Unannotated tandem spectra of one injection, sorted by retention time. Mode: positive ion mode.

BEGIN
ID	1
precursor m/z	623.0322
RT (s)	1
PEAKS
(269.925) 4
(289.932) 6
(291.927) 4
(331.944) 10
(333.939) 4
(351.951) 6
(353.946) 4
(393.963) 20
(413.971) 11
(415.966) 12
(455.984) 15
(457.978) 5
(475.990) 20
(477.986) 31
(478.984) 4
(540.004) 86
(541.007) 8
(558.014) 25
(559.021) 4
(623.032) 100
END

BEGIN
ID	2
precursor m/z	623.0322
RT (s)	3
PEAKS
(289.931) 5
(331.942) 8
(351.950) 6
(393.964) 19
(413.972) 10
(415.967) 12
(455.983) 16
(457.977) 5
(475.990) 16
(477.985) 29
(540.004) 83
(541.008) 9
(558.014) 26
(623.032) 100
END

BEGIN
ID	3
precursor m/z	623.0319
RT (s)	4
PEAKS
(289.933) 4
(331.945) 6
(333.939) 3
(351.952) 5
(393.963) 16
(413.971) 9
(415.966) 10
(455.982) 12
(457.981) 3
(475.990) 17
(477.986) 28
(540.004) 75
(541.006) 9
(558.016) 25
(623.031) 100
END

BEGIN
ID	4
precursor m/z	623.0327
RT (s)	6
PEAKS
(331.945) 8
(351.952) 6
(353.946) 5
(393.964) 15
(395.961) 4
(413.971) 10
(415.966) 10
(455.983) 15
(457.978) 5
(475.989) 17
(477.986) 32
(540.004) 82
(541.007) 6
(558.016) 25
(623.033) 100
END

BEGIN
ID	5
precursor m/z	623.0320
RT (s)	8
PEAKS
(125.968) 4
(289.933) 5
(331.945) 8
(351.953) 5
(393.963) 17
(395.957) 4
(413.970) 9
(415.966) 10
(455.982) 15
(457.981) 4
(475.990) 17
(477.986) 28
(478.982) 4
(540.004) 85
(541.009) 8
(558.016) 23
(623.032) 100
END

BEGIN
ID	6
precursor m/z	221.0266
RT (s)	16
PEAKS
(84.051) 11
(96.986) 6
(100.982) 27
(104.081) 100
(114.998) 9
(118.994) 27
(126.999) 6
(130.063) 6
(133.009) 15
(135.040) 6
(137.008) 7
(139.001) 18
(142.999) 7
(145.012) 12
(154.997) 5
(157.013) 22
(161.007) 9
(175.027) 10
(193.041) 6
(203.021) 5
(211.044) 5
(212.052) 5
END

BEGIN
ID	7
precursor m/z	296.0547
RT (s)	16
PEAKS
(70.036) 8
(71.040) 4
(86.068) 31
(104.081) 100
(105.082) 8
(117.980) 20
(120.983) 3
(161.975) 67
(162.982) 4
(163.973) 5
(236.978) 25
(238.978) 3
(294.150) 2
(296.056) 9
END

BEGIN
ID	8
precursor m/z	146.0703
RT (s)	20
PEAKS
(69.002) 9
(70.034) 9
(71.020) 2
(83.030) 7
(84.016) 89
(84.052) 5
(85.036) 3
(86.032) 100
(87.016) 53
(88.046) 2
(98.070) 2
(102.028) 3
(104.044) 3
(111.029) 12
(128.058) 4
(130.026) 11
(130.072) 5
(146.071) 31
END

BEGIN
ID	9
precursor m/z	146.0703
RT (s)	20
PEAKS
(69.002) 13
(70.035) 16
(71.019) 3
(83.033) 4
(84.016) 85
(84.052) 8
(86.032) 100
(87.016) 42
(87.035) 7
(88.017) 5
(98.071) 3
(111.029) 7
(119.036) 4
(128.026) 4
(128.057) 4
(130.026) 5
(130.075) 5
(146.070) 15
END

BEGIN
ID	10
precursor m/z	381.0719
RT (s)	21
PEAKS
(70.034) 25
(84.016) 58
(99.016) 11
(102.028) 25
(112.060) 16
(118.062) 13
(125.999) 13
(130.027) 100
(130.073) 21
(131.029) 10
(146.070) 23
(147.055) 43
(148.038) 33
(152.035) 11
(171.009) 10
(174.058) 18
(175.037) 26
(185.079) 39
(189.057) 22
(189.106) 10
(205.050) 13
(217.070) 13
(229.015) 32
(236.134) 12
(249.098) 15
(250.079) 31
(261.022) 10
(381.073) 29
END

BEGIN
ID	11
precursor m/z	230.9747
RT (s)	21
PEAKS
(70.035) 19
(84.016) 20
(84.053) 10
(84.999) 8
(96.053) 10
(97.000) 6
(102.029) 6
(110.035) 6
(114.030) 20
(116.045) 10
(121.005) 10
(124.052) 10
(124.998) 11
(125.047) 7
(126.068) 6
(128.047) 22
(130.027) 12
(138.067) 5
(140.023) 8
(142.064) 100
(143.067) 12
(152.060) 6
(165.062) 8
(169.039) 7
(170.066) 7
(196.042) 9
(211.007) 6
(229.140) 88
END

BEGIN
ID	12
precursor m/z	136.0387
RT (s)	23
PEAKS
(66.998) 3
(91.997) 18
(94.013) 7
(109.024) 4
(119.011) 100
(120.013) 7
(136.039) 61
END

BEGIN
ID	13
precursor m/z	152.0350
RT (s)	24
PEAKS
(79.995) 3
(82.011) 3
(107.009) 7
(110.009) 32
(128.022) 6
(134.025) 2
(135.007) 100
(136.008) 5
(152.035) 21
END

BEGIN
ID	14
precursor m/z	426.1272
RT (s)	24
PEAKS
(86.068) 4
(95.032) 2
(124.993) 26
(125.999) 7
(127.008) 42
(128.011) 4
(132.078) 4
(136.038) 7
(166.994) 4
(171.009) 4
(215.066) 5
(232.027) 3
(245.024) 3
(248.046) 2
(259.040) 7
(261.056) 13
(277.052) 81
(278.053) 13
(279.048) 4
(291.032) 7
(305.047) 7
(323.059) 100
(324.063) 18
(325.060) 7
(339.054) 4
(382.136) 68
(383.139) 13
(384.138) 4
END

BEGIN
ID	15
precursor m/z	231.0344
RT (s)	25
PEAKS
(69.002) 3
(70.034) 12
(81.004) 2
(82.984) 12
(84.015) 3
(86.069) 3
(95.022) 2
(96.054) 2
(97.001) 48
(98.004) 3
(106.987) 3
(111.019) 6
(114.030) 6
(116.045) 3
(121.004) 9
(124.052) 3
(124.999) 100
(126.003) 5
(127.005) 2
(139.016) 5
(142.064) 44
(143.011) 21
(146.986) 2
(152.996) 4
(164.998) 2
(167.014) 2
(171.008) 14
(229.139) 36
END

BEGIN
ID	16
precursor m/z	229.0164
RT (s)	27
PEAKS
(70.034) 10
(71.019) 10
(82.984) 7
(84.016) 100
(84.053) 3
(85.019) 2
(96.052) 3
(97.002) 24
(98.033) 8
(99.017) 18
(111.020) 2
(114.030) 5
(114.066) 2
(116.046) 79
(117.049) 2
(121.005) 5
(124.999) 37
(142.064) 39
(143.011) 7
(143.068) 3
(144.043) 6
(164.999) 3
(167.051) 3
(171.010) 4
(211.006) 4
(229.016) 2
END

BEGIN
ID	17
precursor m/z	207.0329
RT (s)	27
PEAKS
(68.966) 6
(72.998) 3
(82.984) 100
(83.989) 4
(85.000) 3
(100.996) 29
(102.000) 2
(110.982) 38
(115.014) 56
(123.067) 8
(123.983) 4
(124.999) 9
(128.994) 11
(138.979) 23
(141.996) 3
(143.011) 2
(152.997) 3
(156.992) 22
(160.008) 3
END

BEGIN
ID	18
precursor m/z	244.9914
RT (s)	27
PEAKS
(70.033) 3
(71.018) 5
(82.035) 3
(82.984) 2
(84.015) 33
(84.999) 3
(86.068) 100
(87.071) 3
(97.002) 7
(99.017) 10
(111.019) 4
(112.025) 10
(113.009) 2
(116.046) 39
(125.000) 16
(128.046) 11
(130.071) 5
(132.079) 61
(139.064) 2
(143.012) 4
(171.009) 5
(211.073) 2
(243.143) 2
END

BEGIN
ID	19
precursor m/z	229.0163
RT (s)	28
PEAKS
(70.035) 4
(71.019) 12
(84.016) 100
(84.998) 2
(85.019) 2
(97.001) 10
(98.033) 3
(99.017) 22
(114.028) 2
(116.046) 79
(117.049) 2
(121.005) 3
(124.998) 20
(142.064) 18
(143.012) 3
(144.043) 3
(171.009) 4
END

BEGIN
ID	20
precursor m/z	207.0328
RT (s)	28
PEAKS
(68.967) 4
(82.984) 100
(83.987) 3
(85.000) 4
(100.997) 30
(110.981) 27
(115.014) 51
(123.068) 6
(125.000) 7
(128.994) 12
(138.980) 18
(139.980) 2
(141.995) 3
(142.101) 2
(143.011) 6
(152.995) 2
(156.992) 19
(160.018) 5
(178.029) 7
END

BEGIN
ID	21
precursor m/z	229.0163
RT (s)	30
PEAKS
(70.034) 8
(71.018) 11
(82.037) 3
(82.984) 4
(84.016) 100
(84.999) 4
(85.020) 3
(97.001) 8
(98.948) 3
(99.017) 10
(108.056) 3
(111.018) 4
(116.045) 65
(121.004) 2
(124.049) 2
(124.999) 14
(128.047) 4
(138.007) 5
(142.064) 14
(144.044) 3
(167.051) 3
END

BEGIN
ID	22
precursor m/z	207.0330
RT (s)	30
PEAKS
(68.967) 11
(82.984) 100
(83.989) 3
(85.001) 5
(86.069) 3
(97.040) 3
(100.996) 43
(110.070) 3
(110.982) 44
(114.011) 3
(115.014) 59
(116.019) 4
(119.008) 3
(123.067) 4
(123.982) 4
(124.998) 17
(128.995) 11
(134.036) 3
(138.979) 30
(142.101) 4
(143.013) 5
(153.002) 5
(156.992) 22
(160.018) 11
(163.102) 3
(174.057) 14
(175.004) 4
(178.030) 28
END

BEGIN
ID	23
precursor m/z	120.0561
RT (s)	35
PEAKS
(65.007) 10
(77.008) 57
(78.012) 6
(91.026) 43
(92.033) 5
(95.021) 30
(96.024) 5
(102.020) 10
(103.027) 100
(104.030) 11
(105.019) 38
(106.021) 5
(117.030) 5
(118.043) 6
(120.055) 17
END

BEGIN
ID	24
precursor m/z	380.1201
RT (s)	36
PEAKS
(120.056) 3
(124.992) 17
(126.000) 4
(127.008) 39
(128.012) 2
(133.006) 3
(143.006) 3
(151.018) 2
(214.016) 2
(215.064) 2
(216.074) 5
(232.029) 10
(233.029) 3
(249.055) 5
(259.039) 20
(260.038) 5
(277.052) 100
(278.054) 14
(279.046) 3
(293.048) 12
(336.127) 35
(337.129) 4
END

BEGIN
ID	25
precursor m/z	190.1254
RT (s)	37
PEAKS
(68.967) 6
(70.035) 5
(77.009) 3
(79.024) 6
(84.054) 4
(94.037) 5
(95.029) 5
(95.058) 12
(98.947) 6
(98.986) 6
(99.053) 6
(102.030) 5
(105.005) 5
(108.053) 4
(109.075) 10
(117.045) 4
(123.019) 100
(124.023) 16
(124.992) 7
(126.001) 14
(127.007) 14
(136.091) 4
(138.981) 6
(152.023) 11
(153.029) 5
(154.103) 5
(170.055) 7
(185.078) 4
END

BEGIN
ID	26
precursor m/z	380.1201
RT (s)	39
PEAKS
(84.053) 3
(112.059) 4
(120.057) 4
(124.993) 23
(126.001) 4
(127.008) 40
(128.008) 4
(133.005) 3
(136.039) 4
(143.004) 4
(151.016) 4
(152.024) 3
(166.035) 4
(181.125) 3
(232.028) 8
(234.007) 4
(234.045) 5
(243.014) 5
(249.052) 4
(252.059) 12
(259.041) 26
(260.025) 7
(277.052) 100
(278.054) 14
(279.053) 5
(293.049) 14
(336.127) 43
(337.133) 6
END

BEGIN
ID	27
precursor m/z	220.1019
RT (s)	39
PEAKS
(67.023) 13
(69.040) 6
(69.998) 20
(84.054) 9
(85.036) 12
(86.067) 9
(90.026) 36
(94.038) 6
(95.023) 30
(96.053) 11
(97.996) 58
(103.048) 8
(112.048) 5
(113.034) 18
(116.009) 11
(124.051) 100
(124.997) 5
(137.085) 18
(142.064) 35
(146.037) 6
(147.023) 6
(160.077) 8
(166.064) 7
(174.035) 14
(184.078) 27
(192.047) 16
(202.090) 26
(220.101) 5
END

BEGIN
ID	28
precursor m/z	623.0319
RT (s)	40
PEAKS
(287.936) 4
(289.931) 4
(331.946) 9
(351.951) 6
(393.963) 14
(413.971) 10
(415.966) 12
(455.983) 15
(457.977) 5
(475.988) 17
(477.985) 29
(540.004) 80
(541.005) 10
(558.016) 26
(623.031) 100
END

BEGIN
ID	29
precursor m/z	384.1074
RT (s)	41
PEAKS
(84.052) 3
(136.038) 12
(148.040) 2
(162.057) 23
(163.057) 2
(188.038) 13
(192.033) 12
(206.051) 10
(234.047) 15
(235.048) 2
(252.058) 100
(253.061) 10
(384.108) 4
END

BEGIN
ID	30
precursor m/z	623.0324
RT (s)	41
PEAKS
(289.931) 5
(331.944) 6
(351.952) 6
(393.963) 14
(413.971) 10
(415.966) 10
(455.982) 10
(457.979) 3
(475.990) 16
(477.986) 28
(478.979) 4
(540.004) 73
(541.005) 9
(558.016) 26
(559.015) 4
(623.032) 100
END

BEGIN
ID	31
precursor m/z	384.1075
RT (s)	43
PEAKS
(136.038) 15
(162.057) 21
(188.038) 12
(192.033) 15
(206.050) 9
(234.047) 14
(252.058) 100
(253.060) 11
(384.105) 3
END

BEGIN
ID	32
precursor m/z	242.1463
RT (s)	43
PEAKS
(70.035) 27
(84.016) 6
(84.052) 3
(84.931) 2
(96.017) 6
(112.026) 4
(112.061) 29
(113.045) 3
(124.999) 4
(126.983) 2
(132.057) 3
(134.002) 3
(138.044) 3
(139.046) 2
(153.000) 2
(153.034) 2
(155.071) 100
(156.075) 6
(165.081) 4
(194.062) 2
END

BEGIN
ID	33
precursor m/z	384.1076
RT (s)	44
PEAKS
(136.039) 16
(148.040) 3
(162.057) 25
(163.061) 2
(188.038) 19
(192.033) 18
(206.050) 10
(234.047) 18
(252.059) 100
(253.061) 10
(384.108) 2
END

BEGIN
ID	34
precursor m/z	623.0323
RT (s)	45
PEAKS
(269.924) 4
(289.934) 5
(331.944) 8
(351.952) 7
(393.964) 18
(395.960) 5
(413.972) 10
(415.967) 12
(455.983) 13
(457.981) 5
(475.991) 15
(477.985) 31
(540.005) 80
(541.004) 8
(558.015) 24
(623.032) 100
END

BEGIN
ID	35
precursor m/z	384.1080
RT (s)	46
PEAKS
(84.052) 2
(136.039) 15
(148.040) 3
(162.056) 31
(188.038) 15
(189.041) 3
(192.034) 17
(206.050) 12
(234.047) 16
(252.059) 100
(253.061) 10
(384.109) 2
END

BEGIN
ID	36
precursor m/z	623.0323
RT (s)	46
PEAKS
(289.932) 4
(331.944) 8
(351.952) 8
(393.963) 15
(395.959) 4
(413.972) 10
(415.968) 10
(455.984) 12
(457.977) 5
(475.991) 16
(477.986) 26
(478.982) 4
(540.004) 77
(541.008) 10
(558.016) 23
(623.032) 100
END

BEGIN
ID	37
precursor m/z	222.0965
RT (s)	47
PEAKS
(70.034) 2
(79.025) 5
(82.983) 4
(84.052) 3
(91.027) 13
(103.027) 10
(105.044) 4
(107.022) 4
(115.014) 9
(116.023) 2
(117.042) 10
(118.040) 21
(119.048) 83
(120.053) 6
(129.046) 9
(130.041) 13
(131.027) 3
(131.062) 5
(132.057) 3
(137.085) 11
(143.050) 23
(148.092) 2
(157.068) 3
(158.075) 100
(159.079) 10
(160.994) 2
(176.087) 73
(177.090) 5
END

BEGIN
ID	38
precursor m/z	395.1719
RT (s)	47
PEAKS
(70.034) 100
(71.039) 4
(112.061) 45
(113.063) 5
(120.056) 4
(128.046) 3
(152.035) 30
(175.038) 4
(185.079) 3
(204.072) 11
(213.035) 4
(243.030) 6
(246.097) 3
(249.037) 4
(251.030) 4
(257.028) 4
(259.048) 5
(261.019) 14
(267.051) 7
(284.087) 5
(285.063) 4
(293.050) 3
(299.048) 3
(303.044) 4
(313.021) 4
(313.061) 4
(351.149) 4
(395.176) 6
END

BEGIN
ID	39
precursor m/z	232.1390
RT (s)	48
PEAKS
(85.000) 100
(86.003) 4
(86.068) 12
(116.045) 3
(129.055) 4
(144.080) 10
(173.060) 11
(232.137) 7
END

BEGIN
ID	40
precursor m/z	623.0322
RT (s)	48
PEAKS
(331.944) 10
(351.952) 5
(393.963) 12
(413.971) 11
(415.967) 11
(455.983) 15
(457.980) 5
(475.990) 16
(477.986) 27
(478.989) 4
(540.004) 81
(541.006) 8
(558.014) 25
(623.032) 100
END

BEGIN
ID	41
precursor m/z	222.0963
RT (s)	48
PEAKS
(82.983) 87
(100.996) 14
(103.029) 8
(105.042) 6
(110.982) 27
(115.014) 100
(116.018) 6
(117.034) 6
(118.041) 18
(119.048) 61
(120.054) 9
(123.020) 13
(124.999) 15
(128.995) 8
(130.042) 5
(131.060) 5
(132.057) 6
(137.084) 8
(138.979) 21
(143.012) 7
(143.051) 23
(151.016) 26
(156.991) 19
(158.075) 79
(159.080) 9
(175.005) 5
(176.087) 62
(177.093) 6
END

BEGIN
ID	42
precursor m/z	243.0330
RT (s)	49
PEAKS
(70.033) 8
(84.051) 9
(84.931) 9
(93.043) 9
(109.039) 8
(111.020) 6
(116.044) 10
(123.020) 9
(124.999) 11
(134.002) 6
(139.014) 7
(144.059) 10
(151.017) 70
(152.023) 11
(152.997) 10
(154.042) 7
(155.048) 11
(155.071) 46
(156.059) 16
(163.017) 6
(164.998) 12
(167.979) 8
(172.059) 9
(179.011) 9
(199.014) 6
(199.070) 100
(200.072) 11
(243.032) 13
END

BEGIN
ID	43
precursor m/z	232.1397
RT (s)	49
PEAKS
(85.000) 100
(86.003) 4
(86.067) 42
(113.003) 4
(126.013) 11
(132.057) 8
(144.026) 10
(144.080) 14
(150.016) 7
(151.018) 5
(152.031) 21
(153.040) 5
(157.035) 8
(164.031) 29
(165.040) 56
(166.046) 7
(170.044) 5
(173.060) 5
(178.049) 22
(181.034) 5
(183.052) 11
(184.061) 20
(186.006) 4
(194.046) 16
(196.061) 75
(197.064) 14
(214.072) 66
(232.143) 7
END

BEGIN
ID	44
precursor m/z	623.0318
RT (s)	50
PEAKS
(289.931) 5
(331.944) 9
(351.952) 5
(393.964) 13
(413.972) 12
(415.967) 11
(455.984) 13
(457.979) 6
(475.988) 14
(477.987) 27
(478.983) 4
(540.004) 79
(541.006) 8
(558.016) 26
(623.031) 100
END

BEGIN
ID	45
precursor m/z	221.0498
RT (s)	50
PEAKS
(68.966) 5
(82.984) 89
(84.052) 7
(91.029) 4
(100.996) 18
(103.028) 6
(107.026) 3
(110.983) 22
(115.014) 100
(116.020) 3
(117.046) 3
(119.048) 8
(120.056) 3
(123.019) 5
(124.998) 12
(128.994) 8
(130.041) 6
(137.085) 3
(138.979) 15
(143.011) 7
(143.052) 4
(144.059) 6
(151.017) 12
(152.997) 5
(156.993) 20
(158.074) 8
(164.999) 4
(175.003) 3
END

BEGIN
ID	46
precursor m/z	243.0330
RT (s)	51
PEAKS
(70.035) 13
(71.020) 6
(72.051) 6
(81.040) 10
(84.016) 4
(84.930) 5
(95.023) 5
(112.061) 11
(120.057) 6
(123.020) 16
(135.076) 7
(137.036) 7
(144.058) 10
(145.059) 9
(151.017) 100
(152.022) 10
(154.043) 8
(154.065) 5
(155.048) 7
(155.070) 22
(156.058) 15
(163.018) 8
(179.013) 13
(195.067) 5
(199.069) 60
(200.069) 5
(225.023) 5
(227.006) 5
END

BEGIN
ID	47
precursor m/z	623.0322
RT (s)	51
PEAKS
(289.932) 5
(331.944) 6
(351.952) 6
(393.964) 15
(413.971) 10
(415.967) 10
(455.982) 17
(457.980) 4
(475.990) 16
(477.986) 26
(540.005) 83
(541.007) 9
(558.016) 26
(623.032) 100
END

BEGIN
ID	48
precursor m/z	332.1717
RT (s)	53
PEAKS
(72.051) 27
(84.015) 24
(84.052) 23
(86.030) 11
(86.069) 100
(90.027) 14
(102.028) 37
(104.044) 15
(116.046) 15
(127.016) 11
(129.078) 14
(131.056) 12
(133.026) 11
(141.081) 13
(143.096) 83
(144.043) 65
(147.054) 18
(155.060) 20
(157.112) 15
(162.056) 41
(167.060) 11
(183.095) 14
(185.145) 21
(201.070) 19
(201.105) 23
(215.122) 11
(237.026) 17
(265.020) 13
END

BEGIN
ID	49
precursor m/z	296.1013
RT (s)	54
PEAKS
(83.044) 12
(159.059) 13
(163.018) 10
(169.045) 5
(175.080) 6
(176.087) 8
(181.030) 12
(186.073) 9
(187.057) 29
(203.054) 6
(204.085) 40
(205.068) 8
(207.072) 11
(215.054) 20
(219.050) 6
(220.081) 6
(221.088) 16
(222.096) 8
(232.081) 100
(233.081) 14
(234.096) 6
(243.051) 6
(250.093) 63
(251.041) 7
(251.095) 9
(260.078) 6
(278.089) 32
(296.101) 73
END

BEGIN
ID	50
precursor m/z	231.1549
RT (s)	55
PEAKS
(70.035) 5
(72.051) 25
(81.005) 4
(84.017) 9
(84.932) 7
(86.068) 100
(87.071) 4
(96.056) 3
(98.069) 4
(99.016) 6
(109.001) 4
(110.040) 3
(116.019) 3
(116.046) 28
(122.982) 7
(124.997) 5
(132.078) 7
(137.003) 5
(138.068) 28
(139.001) 4
(139.020) 4
(144.079) 5
(173.072) 3
(189.084) 3
(196.059) 3
(213.086) 4
(214.127) 5
(216.119) 4
END

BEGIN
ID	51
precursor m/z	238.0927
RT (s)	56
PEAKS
(91.026) 3
(103.028) 11
(105.043) 26
(106.048) 2
(107.021) 3
(115.016) 2
(115.028) 4
(117.033) 13
(118.038) 3
(119.048) 4
(120.056) 58
(121.059) 8
(130.042) 16
(131.047) 3
(132.058) 100
(133.061) 7
(135.057) 2
(166.066) 9
(192.083) 24
(193.088) 5
END

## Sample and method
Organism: Macrotyphula juncae
MS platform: impact HD
Study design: Wild mushroom fruiting bodies collected at a regional mushroom festival were profiled by untargeted LC-MS/MS to catalogue their metabolites. Samples are many different species with no treatment groups; blanks and QC runs are included.
Run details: material: mushroom fruiting body tissue; extract: methanol; setting: wild collected, mushroom festival, rural
Data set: Mount Pisgah Mushrooms 2019 Samples
Repository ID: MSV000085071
